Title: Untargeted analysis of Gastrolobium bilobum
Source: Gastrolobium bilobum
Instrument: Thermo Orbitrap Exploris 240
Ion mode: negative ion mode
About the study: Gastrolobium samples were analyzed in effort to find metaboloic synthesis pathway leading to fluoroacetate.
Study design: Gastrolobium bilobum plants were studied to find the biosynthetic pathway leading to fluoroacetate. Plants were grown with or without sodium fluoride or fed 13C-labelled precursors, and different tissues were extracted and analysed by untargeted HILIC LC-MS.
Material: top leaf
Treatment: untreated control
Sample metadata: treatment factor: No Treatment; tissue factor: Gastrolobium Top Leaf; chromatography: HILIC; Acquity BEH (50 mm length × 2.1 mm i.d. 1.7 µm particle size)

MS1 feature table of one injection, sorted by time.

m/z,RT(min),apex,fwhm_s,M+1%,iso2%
118.993,1.63,3.8e5,15,-,-
144.923,1.63,3.7e5,5,-,-
233.930,1.63,3.7e5,7,-,-
194.906,1.63,2.9e5,4,-,-
483.127,1.63,2.1e5,1,-,-
326.903,1.63,1.7e5,5,-,-
208.935,1.63,1.4e5,5,-,-
269.055,1.63,1.3e5,1,-,-
174.829,1.63,1.3e5,3,-,-
210.931,1.63,8.1e4,1,-,-
485.125,1.63,6.2e4,1,-,-
472.834,1.63,5.8e4,6,-,-
262.976,1.63,5.1e4,1,-,-
172.830,1.64,2.7e5,5,-,-
175.025,1.64,2.1e5,1,-,-
217.036,1.64,1.6e5,1,-,-
192.929,1.64,1.1e5,8,-,-
223.909,1.64,8.1e4,5,-,-
296.074,1.64,6.8e4,1,-,-
300.094,1.64,6.4e4,1,-,-
170.833,1.64,4.8e5,6,-,-
168.836,1.64,3.3e5,5,-,-
185.022,1.64,2.3e5,5,-,-
180.973,1.64,6.9e4,4,-,-
316.875,1.64,6.6e4,1,-,-
273.075,1.64,3.0e5,1,-,-
283.103,1.64,2.3e5,1,-,-
138.860,1.64,2.0e5,8,-,-
190.022,1.64,1.9e5,1,-,-
177.903,1.64,1.4e5,3,-,-
210.983,1.64,1.2e5,14,-,-
275.072,1.64,1.0e5,1,-,-
159.869,1.64,6.3e4,1,-,-
255.927,1.64,5.5e4,3,-,-
170.871,1.64,5.2e5,7,-,-
191.855,1.64,3.8e5,7,-,-
127.026,1.64,3.6e5,1,-,-
172.868,1.64,3.4e5,8,-,-
185.866,1.64,2.1e5,7,-,-
215.140,1.64,2.0e5,1,-,-
357.880,1.64,1.7e5,1,-,-
141.868,1.64,1.3e5,6,-,-
248.887,1.64,9.0e4,3,-,-
184.993,1.64,6.3e4,1,-,-
159.879,1.64,5.5e4,1,-,-
315.833,1.64,6.3e5,1,-,-
171.831,1.64,4.2e5,1,-,-
180.900,1.64,3.8e5,7,-,-
359.877,1.64,1.5e5,1,-,-
126.881,1.64,1.2e5,2,-,-
123.902,1.64,1.1e5,9,-,-
321.904,1.64,1.1e5,1,-,-
128.878,1.64,1.1e5,2,-,-
173.829,1.64,1.0e5,1,-,-
223.798,1.64,6.0e4,1,-,-
267.848,1.65,6.4e5,1,-,-
223.839,1.65,1.5e5,1,-,-
269.845,1.65,1.5e5,1,-,-
192.900,1.65,1.1e5,1,-,-
296.982,1.65,1.8e5,6,-,-
295.874,1.65,1.3e5,1,-,-
217.866,1.65,5.5e5,1,-,-
218.965,1.65,3.5e5,2,-,-
119.907,1.65,2.1e5,1,-,-
189.869,1.65,1.1e5,0,-,-
262.812,1.65,9.4e4,1,-,-
163.847,1.65,5.7e5,1,-,-
183.835,1.65,5.3e5,1,-,-
211.831,1.65,3.8e5,1,-,-
125.873,1.65,3.6e5,1,-,-
184.868,1.65,2.8e5,2,-,-
177.845,1.65,2.1e5,1,-,-
127.870,1.65,1.9e5,1,-,-
165.844,1.65,1.8e5,0,-,-
161.850,1.66,6.4e5,1,-,-
221.903,1.66,6.0e5,2,-,-
70.946,1.66,3.2e5,1,-,-
116.929,1.66,3.0e5,6,-,-
223.900,1.66,2.0e5,2,-,-
94.925,1.66,3.9e5,1,-,-
227.057,1.66,5.1e5,1,-,-
191.020,1.66,3.0e5,2,-,-
75.009,1.66,2.3e5,9,-,-
140.976,1.67,4.0e5,1,-,-
254.826,1.67,2.6e5,1,-,-
136.892,1.67,2.2e5,1,-,-
163.897,1.67,3.7e5,2,-,-
184.877,1.67,3.3e5,1,-,-
142.973,1.67,2.8e5,1,-,-
165.837,1.67,2.8e5,1,-,-
213.880,1.67,5.7e5,1,-,-
220.854,1.67,3.8e5,1,-,-
151.874,1.67,3.0e5,1,-,-
156.866,1.67,4.9e5,1,-,-
215.877,1.67,3.1e5,2,-,-
196.877,1.67,2.7e5,1,-,-
287.811,1.68,6.3e5,1,-,-
170.848,1.68,4.1e5,2,-,-
223.840,1.68,4.0e5,1,-,-
262.813,1.68,3.7e5,1,-,-
265.886,1.68,2.9e5,3,-,-
175.840,1.68,6.0e5,2,-,-
110.899,1.68,4.9e5,1,-,-
120.032,1.68,2.3e5,3,-,-
227.054,1.68,6.1e5,1,-,-
227.060,1.68,5.5e5,1,-,-
167.837,1.68,3.2e5,1,-,-
134.865,1.69,6.1e5,1,-,-
118.931,1.69,3.0e5,1,-,-
286.854,1.69,1.6e5,1,-,-
287.044,1.69,1.9e5,1,-,-
759.669,1.70,5.9e4,2,-,-
801.650,1.70,7.1e4,2,-,-
843.629,1.70,6.9e4,1,67,-
548.766,1.71,3.6e5,2,9,43
716.689,1.71,8.8e4,2,-,-
800.650,1.71,7.0e4,1,-,-
758.670,1.71,5.5e4,2,-,-
464.805,1.71,6.3e5,2,-,-
91.000,1.71,3.3e5,2,-,-
466.803,1.71,2.5e5,2,9,18
634.726,1.71,9.8e4,2,-,-
885.611,1.71,5.6e4,1,60,-
632.728,1.71,1.5e5,2,-,-
760.668,1.71,5.2e4,1,-,-
266.950,1.72,6.2e4,2,-,-
77.004,1.72,5.8e4,5,-,-
479.141,1.72,2.4e5,1,22,-
66.010,1.72,7.9e4,2,-,-
429.177,1.72,7.8e4,1,-,-
221.800,1.72,7.4e4,1,-,-
532.793,1.72,7.3e4,1,-,-
225.796,1.72,5.3e4,1,-,-
98.907,1.73,1.3e5,1,-,-
370.815,1.73,1.0e5,1,-,-
223.798,1.73,8.0e4,1,-,-
454.776,1.73,7.3e4,1,-,-
372.812,1.73,6.1e4,1,-,-
238.965,1.73,5.8e4,1,-,-
155.874,1.73,2.5e5,11,-,-
364.870,1.73,2.0e5,4,-,-
288.084,1.73,1.7e5,1,-,-
448.831,1.73,1.4e5,1,-,-
242.078,1.73,1.4e5,1,-,-
286.854,1.73,1.3e5,1,-,-
462.165,1.73,1.1e5,1,-,-
288.851,1.73,7.3e4,1,-,-
89.024,1.73,6.0e5,1,-,-
280.908,1.73,2.4e5,4,-,-
358.851,1.73,1.2e5,4,-,-
354.841,1.73,8.2e4,2,-,-
442.812,1.73,6.7e4,3,-,-
195.051,1.74,1.4e5,2,-,-
204.030,1.74,2.7e5,1,11,-
203.022,1.74,1.2e5,1,-,-
270.880,1.74,8.8e4,3,-,-
201.038,1.74,5.2e4,2,-,-
553.156,1.74,1.5e5,1,36,-
68.996,1.75,1.3e5,2,-,-
170.871,1.75,1.0e5,5,-,-
100.934,1.75,3.0e5,6,-,-
279.083,1.75,2.3e5,1,-,-
218.031,1.75,1.3e5,4,-,-
160.842,1.75,1.2e5,2,-,-
269.055,1.75,6.0e5,1,7,35
216.088,1.75,4.3e5,1,12,-
243.062,1.75,2.2e5,1,-,-
296.074,1.75,2.0e5,1,-,-
143.046,1.75,1.3e5,1,-,-
347.071,1.75,1.3e5,1,-,-
162.839,1.75,1.1e5,3,-,-
319.133,1.75,8.9e4,1,-,-
165.022,1.75,6.2e4,5,-,-
187.038,1.75,6.3e5,1,6,39
180.900,1.75,1.5e5,6,-,-
185.022,1.75,8.8e4,3,-,-
421.135,1.75,8.0e4,1,-,-
151.061,1.76,6.0e5,1,6,-
265.054,1.76,1.7e5,1,-,-
338.867,1.76,7.0e4,3,-,-
315.051,1.76,5.4e4,1,-,-
327.109,1.76,1.8e5,1,18,-
172.868,1.76,8.2e4,3,-,-
144.923,1.76,2.8e5,7,-,-
348.896,1.76,1.8e5,5,-,-
371.099,1.76,1.5e5,1,-,-
224.803,1.77,1.6e5,7,-,-
296.981,1.77,1.6e5,11,-,-
196.947,1.77,1.5e5,5,-,-
332.849,1.77,5.4e4,2,-,-
157.872,1.77,1.5e5,11,-,-
254.906,1.77,7.0e4,5,-,-
227.054,1.77,5.7e4,1,-,-
432.857,1.77,8.1e4,4,-,-
192.929,1.77,6.8e4,9,-,-
341.088,1.77,2.1e5,1,15,-
426.839,1.77,1.2e5,4,-,-
416.883,1.78,8.0e4,5,-,-
102.957,1.78,2.2e5,5,-,-
274.890,1.78,9.7e4,5,-,-
182.999,1.78,6.9e4,7,-,-
315.893,1.78,5.5e4,5,-,-
350.072,1.79,2.4e5,1,-,-
366.046,1.79,1.7e5,1,-,-
328.090,1.79,1.2e5,1,-,-
434.033,1.79,1.0e5,1,-,-
418.059,1.79,8.7e4,1,-,-
329.088,1.79,1.1e5,1,-,-
318.061,1.79,1.1e5,1,-,-
345.080,1.79,7.6e4,1,-,-
243.000,1.79,5.3e4,8,-,-
118.993,1.80,4.3e5,5,-,-
146.966,1.80,1.4e5,4,-,-
187.098,1.80,1.2e5,2,-,-
210.983,1.80,8.8e4,8,-,-
400.836,1.80,5.4e4,4,-,-
264.934,1.80,2.8e5,10,-,-
129.976,1.80,2.0e5,4,-,-
194.906,1.80,1.7e5,5,-,-
197.963,1.80,1.2e5,4,-,-
371.099,1.80,5.3e4,1,-,-
172.958,1.80,4.6e5,7,-,-
208.935,1.80,2.0e5,4,-,-
182.897,1.80,5.5e4,6,-,-
175.061,1.80,5.3e4,4,-,-
178.815,1.80,5.2e4,4,-,-
389.112,1.80,5.1e4,1,-,-
197.067,1.80,3.3e5,1,-,-
187.038,1.80,2.9e5,1,-,-
151.061,1.80,2.9e5,1,-,-
342.877,1.80,1.8e5,6,-,-
410.865,1.80,1.6e5,4,-,-
160.061,1.80,1.5e5,2,-,-
286.951,1.80,8.3e4,4,-,-
322.893,1.80,5.5e4,5,-,-
265.054,1.81,1.1e5,1,-,-
210.931,1.81,1.0e5,3,-,-
234.761,1.81,5.3e4,2,-,-
443.120,1.81,2.1e5,1,22,-
116.929,1.81,1.9e5,11,-,-
93.021,1.81,1.4e5,5,-,-
484.871,1.81,5.3e4,3,-,-
245.984,1.81,8.5e4,4,-,-
232.764,1.81,7.8e4,1,-,-
232.925,1.81,6.3e4,4,-,-
262.976,1.81,5.3e4,7,-,-
523.122,1.81,1.9e5,2,-,-
384.072,1.81,1.3e5,1,-,-
550.142,1.81,8.7e4,2,-,-
310.115,1.81,5.3e4,1,-,-
220.083,1.82,5.5e5,1,8,-
241.047,1.82,1.8e5,2,-,-
227.055,1.82,9.4e4,1,-,-
59.014,1.82,8.9e4,1,-,-
220.960,1.82,7.2e4,6,-,-
235.954,1.82,7.0e4,3,-,-
230.998,1.82,6.4e4,3,-,-
435.091,1.82,2.1e5,1,28,-
503.079,1.82,7.4e4,1,-,-
112.980,1.82,6.9e4,1,-,-
147.030,1.82,5.6e4,2,-,-
226.996,1.82,3.1e5,4,-,-
142.982,1.82,2.2e5,6,-,-
330.120,1.82,1.4e5,1,-,-
210.969,1.82,9.2e4,4,-,-
525.120,1.82,7.8e4,2,35,-
204.086,1.82,7.7e4,1,-,-
524.126,1.82,6.3e4,1,-,-
219.963,1.82,7.4e4,6,-,-
335.891,1.82,6.2e4,4,-,-
533.151,1.83,4.6e5,2,30,-
601.139,1.83,8.8e4,2,-,-
174.954,1.83,7.9e4,4,-,-
218.963,1.83,4.8e5,8,-,-
208.986,1.83,1.4e5,5,-,-
163.061,1.83,6.8e4,1,-,-
399.100,1.83,6.1e4,1,-,-
173.957,1.83,5.5e4,6,-,-
129.019,1.83,1.7e5,2,-,-
227.059,1.83,6.9e4,1,-,-
254.015,1.83,6.8e4,4,-,-
142.999,1.83,6.6e4,4,-,-
182.046,1.83,2.1e5,1,-,-
549.084,1.83,8.8e4,1,-,-
435.052,1.83,7.9e4,1,-,-
497.070,1.83,7.2e4,1,-,-
287.002,1.83,6.8e4,4,-,-
146.035,1.83,6.0e4,4,-,-
481.097,1.84,3.0e5,1,26,-
187.942,1.84,2.8e5,4,-,-
305.013,1.84,1.4e5,3,-,-
300.081,1.84,1.2e5,1,-,-
229.937,1.84,1.2e5,5,-,-
111.020,1.84,2.5e5,1,-,-
188.056,1.84,8.7e4,1,-,-
112.991,1.84,6.7e4,2,-,-
176.949,1.84,6.1e4,2,-,-
367.064,1.84,2.9e5,1,19,-
367.076,1.84,5.3e4,1,-,-
335.054,1.84,5.8e5,1,15,33
289.060,1.84,2.5e5,1,-,-
362.073,1.84,2.2e5,1,-,-
335.074,1.84,1.5e5,1,-,-
137.024,1.84,1.3e5,2,-,-
174.077,1.84,1.0e5,1,-,-
291.057,1.84,7.5e4,1,-,-
303.085,1.85,2.4e5,1,-,-
423.091,1.85,8.7e4,1,-,-
305.082,1.85,7.7e4,1,-,-
223.909,1.85,6.4e4,3,-,-
184.993,1.85,5.8e4,7,-,-
355.104,1.85,3.2e5,1,20,-
381.102,1.85,2.7e5,1,-,-
330.104,1.85,1.5e5,1,-,-
341.109,1.85,2.6e5,1,-,-
358.099,1.85,7.7e4,1,-,-
333.077,1.85,6.2e4,1,-,-
80.002,1.85,5.6e4,5,-,-
329.088,1.86,5.6e5,1,20,-
375.093,1.86,3.9e5,1,21,-
59.014,1.86,3.0e5,2,-,-
397.075,1.86,2.0e5,1,-,-
325.093,1.86,2.0e5,1,-,-
138.860,1.86,1.8e5,10,-,-
365.065,1.86,1.3e5,1,-,-
409.096,1.86,1.3e5,1,-,-
331.080,1.86,1.3e5,1,-,-
295.104,1.86,9.9e4,1,-,-
465.063,1.86,8.8e4,1,-,-
212.882,1.86,5.1e4,1,-,-
75.009,1.86,3.5e5,12,-,-
306.919,1.86,9.1e4,5,-,-
232.764,1.86,8.1e4,3,-,-
207.066,1.86,6.4e4,1,-,-
234.762,1.86,5.7e4,2,-,-
255.072,1.86,5.1e5,4,12,-
316.875,1.86,7.5e4,6,-,-
393.080,1.86,6.7e4,1,-,-
317.051,1.86,6.9e4,2,-,-
495.136,1.87,2.9e5,1,30,-
451.047,1.87,1.3e5,1,-,-
71.014,1.87,4.1e5,2,-,-
383.060,1.87,4.1e5,1,-,-
519.034,1.87,7.2e4,1,-,-
219.034,1.87,6.0e4,5,-,-
210.884,1.87,7.7e4,4,-,-
464.020,1.87,7.4e4,1,-,-
112.991,1.87,7.2e4,2,-,-
178.815,1.87,5.8e4,2,-,-
546.840,1.87,5.7e4,2,-,-
184.984,1.87,5.1e4,2,-,-
104.954,1.87,7.0e4,3,-,-
113.024,1.88,5.7e5,3,-,-
71.014,1.88,5.2e5,0,-,-
146.939,1.88,2.7e5,11,-,-
98.972,1.88,2.0e5,10,-,-
396.033,1.88,1.7e5,1,-,-
160.062,1.88,1.4e5,1,-,-
508.109,1.88,1.0e5,1,-,-
182.978,1.88,7.7e4,1,-,-
208.061,1.88,6.2e4,1,-,-
226.801,1.88,1.0e5,12,-,-
93.008,1.88,5.2e5,9,-,-
144.977,1.88,3.2e5,9,-,-
234.832,1.88,1.3e5,13,-,-
327.130,1.88,7.9e4,2,-,-
59.014,1.88,5.4e5,1,-,-
478.852,1.88,7.3e4,5,-,-
384.862,1.88,6.5e4,4,-,-
248.887,1.88,5.6e4,4,-,-
123.902,1.88,9.8e4,9,-,-
230.970,1.88,5.5e4,1,-,-
176.949,1.88,5.2e4,2,-,-
258.916,1.89,4.0e5,8,-,-
254.960,1.89,1.5e5,1,-,-
543.033,1.89,8.6e4,4,-,-
393.043,1.89,7.2e4,4,-,-
326.903,1.89,4.1e5,5,-,-
332.922,1.89,2.9e5,4,-,-
157.062,1.89,2.0e5,1,-,-
275.089,1.89,8.9e4,2,-,-
256.958,1.89,7.3e4,1,-,-
247.043,1.89,6.6e4,4,-,-
235.926,1.89,3.2e5,13,-,-
325.055,1.89,8.6e4,2,-,-
102.949,1.89,6.4e4,3,-,-
125.900,1.90,6.8e4,2,-,-
111.009,1.90,6.6e4,3,-,-
88.004,1.90,5.4e4,5,-,-
244.985,1.90,1.9e5,15,-,-
245.043,1.90,1.4e5,1,-,-
371.120,1.90,1.1e5,2,-,-
203.056,1.90,9.6e4,1,-,-
57.976,1.90,9.5e4,2,-,-
190.036,1.90,6.0e4,1,-,-
118.993,1.90,6.5e5,6,-,-
191.056,1.90,4.5e5,1,-,-
133.051,1.90,4.1e5,1,-,-
318.980,1.90,2.8e5,8,-,-
299.919,1.90,2.2e5,3,-,-
